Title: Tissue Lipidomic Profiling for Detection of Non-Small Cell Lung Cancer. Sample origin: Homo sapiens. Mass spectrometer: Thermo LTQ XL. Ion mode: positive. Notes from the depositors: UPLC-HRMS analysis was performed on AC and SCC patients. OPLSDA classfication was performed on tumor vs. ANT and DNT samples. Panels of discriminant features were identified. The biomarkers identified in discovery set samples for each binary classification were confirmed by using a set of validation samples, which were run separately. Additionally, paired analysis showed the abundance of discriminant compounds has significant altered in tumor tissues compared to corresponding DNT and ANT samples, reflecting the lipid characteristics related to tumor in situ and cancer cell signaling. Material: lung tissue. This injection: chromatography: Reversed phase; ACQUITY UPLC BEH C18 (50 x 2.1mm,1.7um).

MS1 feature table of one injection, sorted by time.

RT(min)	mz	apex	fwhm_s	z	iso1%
14.39	633.592	1.1e6	6	-	-
14.39	162.909	1.1e6	9	-	-
14.39	1079.805	1.0e6	20	-	-
14.39	297.242	9.7e5	35	-	-
14.39	812.542	9.7e5	43	-	-
14.39	1057.891	8.2e5	33	-	-
14.39	934.760	7.6e5	8	-	-
14.39	158.407	6.2e5	6	-	-
14.39	183.080	5.9e5	10	-	-
14.43	575.502	3.9e6	13	1	39
14.43	601.519	2.7e6	14	1	49
14.43	735.734	1.6e6	14	1	71
14.43	826.668	1.4e6	23	-	-
14.43	628.374	1.3e6	18	1	52
14.43	800.652	1.3e6	11	-	-
14.43	805.649	8.9e5	8	-	-
14.43	737.648	7.6e5	13	-	-
14.43	167.013	7.6e5	44	-	-
14.43	256.263	5.4e5	23	-	-
14.43	429.373	4.5e5	8	-	-
14.44	699.595	6.2e6	38	1	47
14.44	1054.803	5.0e6	12	1	57
14.44	337.273	3.3e6	11	1	23
14.44	766.537	1.1e6	11	-	-
14.44	880.674	1.0e6	15	-	-
14.44	934.803	6.1e5	11	-	-
14.46	908.745	3.5e6	11	1	65
14.46	1078.803	1.6e6	16	-	-
14.46	820.602	1.3e6	12	-	-
14.46	940.795	1.1e6	10	-	-
14.46	712.681	1.1e6	16	-	-
14.46	284.331	6.3e5	25	-	-
14.46	901.670	6.0e5	10	-	-
14.46	343.295	5.9e5	8	-	-
14.46	720.688	4.4e5	9	-	-
14.48	902.683	7.8e6	9	1	52
14.48	771.718	5.3e6	15	1	45
14.48	840.731	4.4e6	7	-	-
14.48	822.717	1.8e6	5	1	47
14.48	690.603	1.7e6	13	1	40
14.48	736.644	1.6e6	14	-	-
14.48	962.755	1.0e6	13	-	-
14.48	641.590	7.1e5	30	-	-
14.48	758.570	7.0e5	11	-	-
14.48	718.536	6.6e5	15	-	-
14.48	610.184	6.3e5	16	-	-
14.50	831.698	1.9e6	9	-	-
14.50	796.696	1.5e6	17	-	-
14.50	665.583	7.9e5	53	-	-
14.50	868.605	5.4e5	10	-	-
14.52	622.649	4.0e6	8	1	38
14.52	747.607	3.5e6	14	-	-
14.52	847.752	2.6e6	9	-	-
14.52	965.805	2.3e6	9	1	67
14.52	627.533	2.1e6	18	1	37
14.52	762.660	2.0e6	14	1	57
14.52	860.705	2.0e6	8	1	56
14.52	602.623	1.7e6	10	-	-
14.52	881.759	1.6e6	13	-	-
14.52	886.721	1.5e6	9	1	67
14.52	383.330	9.9e5	26	-	-
14.52	649.665	8.2e5	7	-	-
14.52	537.580	6.9e5	10	-	-
14.52	841.577	6.8e5	7	-	-
14.54	674.637	6.7e6	22	1	43
14.54	888.764	5.0e6	20	1	56
14.54	884.744	2.4e6	13	1	62
14.54	892.716	2.0e6	7	1	88
14.54	855.741	1.8e6	15	1	41
14.54	773.726	9.0e5	20	-	-
14.54	711.711	7.9e5	14	-	-
14.54	864.707	7.5e5	14	-	-
14.54	279.232	7.3e5	22	-	-
14.54	870.619	5.7e5	8	-	-
14.54	865.764	4.3e5	6	-	-
14.58	914.780	3.3e6	24	1	64
14.58	1099.901	9.3e5	21	-	-
14.58	863.752	8.2e5	19	-	-
14.58	797.699	8.0e5	18	-	-
14.58	1042.901	6.9e5	9	-	-
14.58	750.659	5.3e5	11	-	-
14.58	690.676	5.0e5	7	-	-
14.60	857.751	3.3e6	10	-	-
14.60	696.686	2.4e6	13	1	45
14.60	982.782	1.1e6	10	1	69
14.60	704.691	8.5e5	19	-	-
14.60	682.613	8.5e5	9	-	-
14.60	612.557	6.5e5	14	-	-
14.62	686.641	6.7e6	11	1	42
14.62	722.713	2.9e6	7	1	53
14.62	966.754	2.8e6	6	1	58
14.62	721.506	2.6e6	67	-	-
14.62	916.738	1.4e6	18	1	71
14.62	836.670	8.0e5	14	-	-
14.62	855.700	5.0e5	6	-	-
14.62	891.726	5.0e5	9	-	-
14.63	844.678	2.2e6	9	1	49
14.63	1080.818	1.4e6	11	1	52
14.63	867.703	1.4e6	5	-	-
14.63	702.616	1.1e6	7	-	-
